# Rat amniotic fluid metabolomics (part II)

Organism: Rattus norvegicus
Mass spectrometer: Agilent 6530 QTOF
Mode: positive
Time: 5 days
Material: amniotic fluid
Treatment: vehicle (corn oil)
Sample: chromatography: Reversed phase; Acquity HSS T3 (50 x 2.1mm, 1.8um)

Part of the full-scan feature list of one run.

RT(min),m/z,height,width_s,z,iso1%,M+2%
20.68,149.023,1.1e4,5,-,-,-
20.73,289.155,1.3e4,5,1,17,-
20.75,335.126,8.5e4,4,1,21,3
20.84,301.142,3.1e5,5,1,18,2
20.84,279.160,3.1e4,5,1,20,-
20.84,205.086,1.8e4,5,1,15,-
20.84,579.292,1.5e4,4,1,36,10
20.85,149.023,1.4e4,5,-,-,-
21.13,293.208,1.4e4,6,1,21,-
21.20,143.994,1.1e4,347,-,-,-
21.21,281.212,1.2e4,3,1,17,-
21.29,126.985,2.0e4,682,-,-,-
21.36,295.224,1.3e4,6,1,26,-
21.37,269.209,7.0e4,4,1,15,3
21.43,421.233,1.7e4,4,1,21,5
21.49,313.235,1.7e4,3,1,17,-
21.52,315.193,2.5e4,4,1,22,-
21.56,468.309,2.7e4,4,1,24,5
21.56,253.632,2.6e4,4,2,27,-
21.56,490.291,1.3e4,4,1,27,-
21.71,309.204,1.8e6,4,1,18,2
21.71,199.169,1.2e5,3,1,14,-
21.71,111.117,1.0e5,3,1,9,-
21.71,371.176,6.2e4,3,1,19,-
21.71,595.419,5.5e4,3,1,32,8
21.71,183.602,3.3e4,3,2,23,-
21.71,215.059,2.9e4,3,1,10,-
21.71,256.086,2.9e4,4,-,-,-
21.71,69.070,2.2e4,3,1,9,-
21.71,287.222,2.1e4,4,1,19,-
21.71,304.248,1.8e4,3,-,-,-
21.71,325.179,1.4e4,3,-,-,-
21.71,332.280,1.4e4,4,1,23,-
21.71,204.115,1.3e4,3,2,21,-
21.71,389.149,1.1e4,3,-,-,-
21.71,318.264,1.0e4,4,-,-,-
21.73,449.288,1.6e4,4,1,32,9
21.73,369.384,1.6e4,4,1,26,-
21.76,280.159,3.2e4,3,-,-,-
21.76,239.133,1.3e4,4,1,14,-
21.76,339.159,1.2e4,4,1,23,40
21.77,493.314,2.3e4,4,-,-,-
21.77,400.379,1.8e4,4,1,29,-
21.80,337.244,1.0e4,9,-,-,-
21.81,537.340,2.7e4,3,1,34,6
21.84,494.325,3.6e4,8,1,28,-
21.84,266.640,3.3e4,8,2,29,-
21.84,516.307,1.8e4,7,1,31,-
21.85,581.368,3.1e4,3,1,35,8
21.87,625.393,2.7e4,3,1,36,10
21.89,609.341,6.6e4,4,1,37,9
21.90,669.419,2.6e4,3,1,37,-
21.91,713.445,2.0e4,3,1,37,-
21.93,757.470,1.2e4,3,1,42,13
21.95,279.647,2.3e4,4,-,-,-
21.95,520.339,2.2e4,4,1,30,-
21.95,341.266,1.5e4,5,1,20,-
21.97,291.647,4.5e4,3,2,32,-
21.97,544.339,4.4e4,3,1,31,-
21.97,566.321,2.4e4,3,1,34,-
21.98,343.190,1.5e4,3,1,21,-
22.00,385.293,1.4e5,5,1,23,3
22.00,502.293,2.1e4,3,1,29,24
22.00,270.624,1.5e4,3,2,28,-
22.00,363.310,1.1e4,5,-,-,-
22.00,526.294,2.1e4,3,1,29,-
22.00,282.624,1.7e4,3,-,-,-
22.03,429.320,4.9e5,5,1,22,4
22.03,223.146,2.5e4,5,2,27,-
22.03,491.290,2.3e4,5,1,27,8
22.03,407.337,2.3e4,5,1,23,-
22.03,424.364,1.3e4,5,1,28,-
22.04,321.241,7.0e4,5,1,20,-
22.04,281.248,1.4e4,4,1,21,-
22.05,473.347,4.4e5,4,1,24,5
22.05,245.159,3.9e4,5,2,27,-
22.05,535.316,3.1e4,5,1,28,-
22.05,468.390,2.7e4,4,1,28,6
22.05,451.364,2.5e4,4,1,27,-
22.06,267.173,2.3e4,5,2,33,-
22.06,307.232,1.1e4,4,1,19,-
22.07,517.372,2.3e5,5,1,28,6
22.07,579.342,1.7e4,5,1,39,-
22.07,495.389,1.5e4,5,1,30,-
22.08,279.647,9.9e4,4,2,31,-
22.08,512.416,2.0e4,5,1,30,8
22.08,288.634,1.1e4,4,-,-,-
22.09,544.340,3.5e5,3,1,30,6
22.09,291.647,1.9e5,4,2,32,-
22.09,520.341,1.6e5,3,1,29,6
22.09,542.321,1.6e5,3,1,28,-
22.09,563.314,3.2e4,3,2,63,-
22.09,551.312,2.7e4,2,2,63,-
22.09,303.647,2.3e4,4,2,35,-
22.09,300.634,1.8e4,4,2,42,-
22.09,104.107,1.8e4,4,1,9,-
22.09,628.293,1.2e4,4,1,40,16
22.10,566.323,3.3e5,3,1,31,-
22.10,561.398,8.8e4,4,1,31,-
22.10,568.337,5.5e4,5,1,30,-
22.10,590.321,3.5e4,3,1,34,-
22.10,289.184,1.1e4,4,2,34,-
22.10,502.294,7.0e4,3,-,-,-
22.10,524.276,1.8e4,3,1,29,-
22.10,478.294,1.2e4,3,1,35,-
22.10,554.289,1.2e4,3,2,59,-
22.10,542.789,1.0e4,2,-,-,-
22.11,526.295,5.8e4,3,1,33,6
22.11,270.624,3.2e4,3,2,30,-
22.11,282.623,3.0e4,3,-,-,-
22.11,605.423,2.7e4,5,1,38,11
22.11,309.238,2.2e4,4,1,20,-
22.11,548.282,1.4e4,3,1,37,-
22.11,283.130,1.0e4,3,-,-,-
22.12,323.255,4.5e4,8,1,21,-
22.12,519.327,2.1e4,2,-,-,-
22.12,283.263,1.2e4,8,1,23,-
22.13,496.341,8.1e4,3,1,26,4
22.13,267.648,6.0e4,3,2,28,-
22.15,463.303,1.3e4,5,1,28,-
22.15,339.223,1.3e4,7,1,23,-
22.16,507.328,1.4e4,4,1,40,11
22.16,297.242,1.1e4,4,-,-,-
22.19,385.156,1.4e4,3,1,23,-
22.19,551.354,1.3e4,4,1,37,8
22.20,309.234,1.2e4,4,-,-,-
22.20,595.381,1.1e4,4,1,39,-
22.23,357.240,1.3e4,5,1,27,-
22.25,526.300,1.2e4,5,2,62,-
22.25,496.341,6.7e5,3,1,26,5
22.25,518.323,6.4e5,4,1,26,-
22.25,267.648,4.2e5,4,2,25,-
22.25,515.312,1.1e5,3,2,51,-
22.25,580.293,2.9e4,4,1,33,-
22.25,104.107,2.8e4,4,1,6,-
22.25,276.634,2.6e4,4,2,31,-
22.25,297.148,2.4e4,4,2,29,-
22.25,524.301,1.7e4,2,2,54,-
22.25,526.303,1.6e4,4,2,46,-
22.25,309.624,1.6e4,4,2,30,-
22.25,586.308,1.4e4,3,1,34,-
22.25,762.978,1.4e4,2,2,87,-
22.25,277.632,1.3e4,4,2,31,-
22.25,275.633,1.3e4,4,2,37,-
22.25,534.295,1.2e4,3,1,52,33
22.25,356.527,1.1e4,3,3,52,-
22.25,576.282,1.1e4,3,1,38,50
22.26,454.294,2.3e4,3,1,23,-
22.26,494.288,1.2e4,3,2,45,-
22.27,522.355,2.5e4,3,-,-,-
22.27,544.337,2.4e4,3,1,32,-
22.27,246.624,1.6e4,3,2,24,-
22.28,297.241,2.0e4,3,1,22,-
22.29,546.355,1.0e4,4,-,-,-
22.29,292.655,1.0e4,4,-,-,-
22.30,341.266,1.7e4,3,1,20,-
22.30,351.252,1.6e4,5,1,25,20
22.31,483.380,2.0e4,3,1,36,-
22.31,357.240,1.1e4,3,1,30,-
22.32,376.319,7.2e4,3,1,23,-
22.32,336.324,1.1e4,3,-,-,-
22.33,385.292,2.2e4,3,1,22,-
22.35,429.318,2.3e4,3,1,31,-
22.35,374.304,9.4e4,4,1,24,-
22.35,352.320,1.5e4,3,-,-,-
22.36,473.345,1.8e4,3,1,27,-
22.37,546.351,2.0e4,3,1,26,-
22.37,517.370,1.4e4,3,-,-,-
22.37,292.655,1.3e4,3,2,29,-
22.37,568.336,1.3e4,3,1,35,-
22.38,544.337,1.7e5,3,1,29,-
22.38,522.355,1.7e5,3,1,27,5
22.38,280.655,1.4e5,3,2,30,-
22.38,289.642,1.6e4,3,2,32,-
22.38,541.329,1.3e4,3,2,64,-
22.38,561.394,1.2e4,3,-,-,-
22.38,606.308,1.1e4,3,1,39,-
22.39,480.309,2.5e4,3,-,-,-
22.39,259.632,2.0e4,4,2,30,-
22.41,302.246,2.6e4,8,-,-,-
22.44,308.190,1.2e5,3,-,-,-
22.44,367.190,8.1e4,3,1,19,41
22.44,267.163,7.4e4,3,1,17,-
22.44,309.200,2.5e4,2,-,-,-
22.44,495.371,2.0e4,3,-,-,-
22.44,326.166,1.8e4,3,-,-,-
22.44,154.599,1.7e4,4,-,-,-
22.44,313.171,1.7e4,4,1,19,-
22.44,365.192,1.2e4,4,-,-,-
22.45,438.299,1.4e4,3,-,-,-
22.45,238.627,1.0e4,3,-,-,-
22.46,401.267,8.2e4,3,1,26,6
22.46,377.267,7.1e4,3,1,23,-
22.46,530.325,1.0e4,3,-,-,-
22.48,256.264,2.5e4,3,1,20,-
22.48,278.245,2.2e4,3,-,-,-
22.50,260.657,1.2e4,4,2,26,-
22.50,482.360,1.1e4,4,-,-,-
22.51,351.251,4.5e4,6,1,25,-
22.51,378.334,2.4e4,3,-,-,-
22.52,311.253,1.2e4,6,1,26,-
22.53,305.245,3.5e4,18,-,-,-
22.53,376.318,1.5e4,3,-,-,-
22.54,337.272,3.1e4,3,-,-,-
22.55,355.282,1.5e4,2,1,23,-
22.56,293.180,3.0e4,4,1,19,-
22.56,399.307,2.0e4,3,1,24,-
22.56,281.663,1.4e4,3,2,38,-
22.56,524.371,1.4e4,3,1,40,-
22.57,335.257,3.5e4,5,1,28,-
22.57,443.334,2.3e4,3,1,23,-
22.57,352.181,1.2e4,4,-,-,-
22.57,334.208,1.2e4,3,-,-,-
22.58,487.359,1.9e4,3,1,30,-
22.58,531.385,1.8e4,3,1,32,-
22.58,481.364,1.6e4,3,-,-,-
22.59,575.413,1.5e4,3,1,36,-
22.59,619.438,1.4e4,3,-,-,-
22.60,353.266,9.8e4,3,1,20,-
22.60,281.179,1.1e4,7,-,-,-
22.60,181.130,1.0e4,5,2,29,-
22.60,304.261,2.0e5,5,1,23,3
22.60,282.279,1.1e5,5,1,21,2
22.60,269.227,2.9e4,3,1,22,-
22.60,286.229,2.5e4,4,-,-,-
22.60,160.617,1.7e4,5,2,27,-
22.60,185.117,1.6e4,3,2,14,-
22.60,322.207,1.4e4,6,-,-,-
22.60,287.235,1.2e4,4,-,-,-
22.60,366.236,1.2e4,5,-,-,-
22.62,376.319,6.6e4,3,1,26,5
22.65,281.663,1.2e5,3,1,6,-
22.65,260.639,2.1e4,3,2,33,-
22.65,546.353,2.1e5,3,1,29,5
22.65,524.371,1.5e5,3,1,29,6
22.65,482.325,2.9e4,3,-,-,-
22.65,543.345,1.5e4,3,2,62,-
22.66,445.782,5.3e4,3,2,57,-
22.67,329.247,1.7e5,3,1,22,4
22.67,385.167,6.7e4,3,1,24,40
22.67,695.435,4.1e4,3,1,47,13
22.67,184.100,3.1e4,3,2,21,-
22.68,367.195,1.8e5,3,1,23,4
22.68,373.211,4.3e4,3,1,25,-
22.69,379.282,1.3e5,3,1,22,4
22.69,343.194,8.0e4,3,1,23,-
22.69,305.249,6.8e4,3,1,20,7
22.69,671.435,2.4e4,3,1,46,14
22.69,172.100,2.3e4,3,2,22,-
22.70,385.273,3.8e4,3,-,-,-
22.70,361.168,3.2e4,3,-,-,-
22.70,647.435,1.5e4,3,-,-,-
22.70,363.166,1.4e4,3,1,26,-
22.70,623.432,1.1e4,2,-,-,-
22.70,319.195,8.6e4,3,1,18,-
22.70,337.168,3.6e4,3,1,22,-
22.70,455.314,1.0e4,3,1,32,-
22.71,160.100,1.5e4,3,-,-,-
22.73,337.269,1.5e4,4,-,-,-
22.74,325.269,1.4e4,5,-,-,-
22.74,485.359,1.1e4,3,1,27,-
22.75,457.345,3.5e4,3,1,28,-
22.75,413.325,2.3e4,3,1,27,-
22.75,501.377,2.3e4,3,1,31,-
22.75,677.482,1.2e4,3,-,-,-
22.76,545.403,2.0e4,3,1,37,-
22.76,589.429,1.8e4,3,1,36,-
22.76,206.632,1.6e4,7,2,33,-
22.76,633.456,1.5e4,3,1,40,-
22.79,369.215,1.2e4,2,-,-,-
22.81,363.252,2.4e4,3,-,-,-
22.81,406.328,1.6e4,3,-,-,-
22.81,405.300,1.1e4,3,-,-,-
22.83,336.222,2.5e5,4,1,20,4
22.83,295.195,2.2e5,4,1,18,3
22.83,395.222,1.5e5,5,1,23,39
22.83,551.435,7.6e4,3,1,34,9
22.83,354.198,3.2e4,5,-,-,-
22.83,301.212,3.2e4,4,1,20,-
22.83,168.614,3.2e4,5,2,22,-
22.83,845.621,2.6e4,3,1,56,18
22.83,341.202,2.2e4,4,1,24,-
22.83,573.416,1.8e4,3,1,37,-
22.83,379.219,1.4e4,4,-,-,-
22.83,635.391,1.4e4,3,1,42,-
22.83,356.192,1.3e4,5,-,-,-
22.83,393.222,1.1e4,4,-,-,-
22.83,363.183,1.1e4,4,-,-,-
22.84,369.210,2.0e4,3,1,31,-
22.85,306.277,1.9e4,4,-,-,-
22.85,284.295,1.9e4,4,-,-,-
22.86,356.292,3.6e4,4,1,27,-
22.88,365.269,7.8e4,3,1,24,-
22.91,380.211,6.3e4,3,1,25,43
22.91,339.187,1.6e4,3,-,-,-
22.91,327.227,1.5e4,3,-,-,-
22.91,691.496,1.2e4,3,1,42,23
22.91,339.284,1.0e4,6,-,-,-
22.91,364.214,1.0e4,3,-,-,-
22.91,332.293,1.6e5,3,1,22,4
22.91,321.211,1.2e5,3,1,19,-
22.91,310.310,6.6e4,3,1,22,2
22.91,362.237,3.5e4,3,-,-,-
22.91,603.456,3.0e4,3,1,39,-
22.91,471.365,2.1e4,3,1,32,13
22.91,515.391,2.1e4,3,1,31,-
22.91,559.417,1.9e4,3,1,31,-
22.91,383.311,1.6e4,3,1,23,-
22.91,647.472,1.5e4,3,1,65,26
22.92,381.297,4.5e4,3,-,-,-
22.92,563.267,3.4e4,4,1,35,-
22.92,427.339,2.0e4,2,1,27,-
22.95,371.227,3.1e4,3,1,25,-
22.95,389.201,1.6e4,3,1,26,46
22.95,186.117,1.3e4,3,2,30,-
22.98,213.640,1.9e4,12,2,33,-
23.00,309.211,1.4e4,6,-,-,-
23.00,409.238,1.3e4,6,1,33,-
23.00,350.239,1.2e4,2,-,-,-
23.01,358.309,2.5e5,3,1,22,4
23.01,336.326,4.8e4,3,1,25,-
23.01,187.640,1.6e4,3,2,30,-
23.07,365.246,1.4e5,3,1,24,4
23.07,191.109,7.7e4,3,2,23,-
23.07,343.264,6.6e4,3,1,25,3
23.07,362.238,1.1e4,3,2,45,-
23.07,381.225,1.0e4,3,1,29,-
23.08,413.267,1.6e5,4,1,25,-
23.11,319.264,2.0e5,3,1,22,-
23.11,341.245,4.7e4,3,1,22,-
23.11,393.298,3.7e4,5,1,26,8
23.11,369.352,1.1e4,17,1,32,-
23.11,179.109,1.7e5,3,2,23,-
23.11,338.237,4.6e4,3,2,50,-
23.11,287.237,1.4e4,3,1,24,-
23.15,167.109,4.4e4,2,2,21,-
23.15,295.263,1.3e4,3,1,27,-
23.15,187.623,1.3e4,3,2,26,-
23.16,483.348,1.0e4,3,-,-,-
23.17,364.253,1.2e5,4,1,24,-
23.17,607.498,3.2e4,3,1,39,-
23.17,182.630,2.6e4,4,2,23,-
23.17,334.308,1.2e4,3,-,-,-
23.18,323.227,1.4e5,4,1,20,-
23.18,423.253,1.2e5,4,1,25,39
23.18,329.244,3.3e4,3,1,21,-
23.18,382.228,2.6e4,4,1,29,40
23.18,407.256,1.8e4,3,1,36,-
23.18,629.479,1.2e4,3,1,41,-
23.18,369.234,1.1e4,4,1,25,-
23.20,671.574,3.2e4,23,1,49,14
23.20,881.758,2.1e4,7,1,56,23
23.21,660.560,1.3e4,3,1,42,-
23.21,678.533,1.2e4,2,1,50,57
23.23,433.265,2.1e4,5,1,41,-
23.24,360.325,2.2e6,4,1,26,3
23.24,338.343,9.8e5,4,1,23,3
23.24,675.678,4.3e5,3,1,47,11
23.24,188.649,1.0e5,5,2,25,-
23.24,422.296,9.2e4,4,1,26,5
23.24,759.629,5.8e4,3,1,47,13
23.24,357.316,5.5e4,3,2,48,-
23.24,209.162,4.2e4,5,2,29,-
23.24,697.659,3.5e4,4,1,47,13
23.24,863.314,3.0e4,2,2,127,-
23.24,525.982,2.3e4,3,2,76,-
23.24,694.649,1.5e4,2,2,94,-
23.24,440.268,1.4e4,5,-,-,-
23.24,777.602,1.3e4,4,1,52,51
23.24,681.683,1.1e4,3,1,56,16
23.25,394.263,3.6e4,5,1,30,41
23.26,383.400,1.7e4,6,1,30,7
23.29,367.261,1.2e4,4,1,29,-
23.33,175.622,5.7e4,3,2,21,-
23.33,155.111,1.5e4,3,2,23,-
23.39,441.299,1.5e4,8,1,32,-
23.42,297.279,1.2e4,3,1,23,-
23.43,168.117,2.6e4,3,2,23,-
23.43,188.632,2.4e4,3,2,26,-
23.46,193.124,1.1e4,3,2,24,-
23.51,672.578,1.9e4,44,-,-,-
23.53,485.361,4.1e4,4,1,33,-
23.58,362.340,8.3e4,3,1,23,3
23.58,340.358,3.9e4,3,1,24,4
23.59,671.575,3.8e4,44,-,-,-
23.61,357.249,1.1e4,4,2,39,-
23.64,388.356,1.3e5,3,1,26,4
23.64,366.374,3.2e4,3,1,27,-
23.71,370.258,2.9e4,4,2,45,-
23.71,701.562,1.6e4,4,1,46,-
23.71,853.726,1.3e4,40,-,-,-
23.73,469.336,1.4e4,6,1,33,7
23.81,915.738,1.2e4,3,1,67,26
23.82,469.366,2.3e5,4,1,33,6
23.82,429.373,2.1e4,3,1,36,9
23.83,189.638,2.6e4,3,2,25,-
23.86,553.390,3.9e4,3,1,32,10
23.87,722.556,5.0e4,4,1,45,12
23.87,369.763,1.0e4,3,2,40,-
23.89,174.957,1.1e4,80,-,-,-
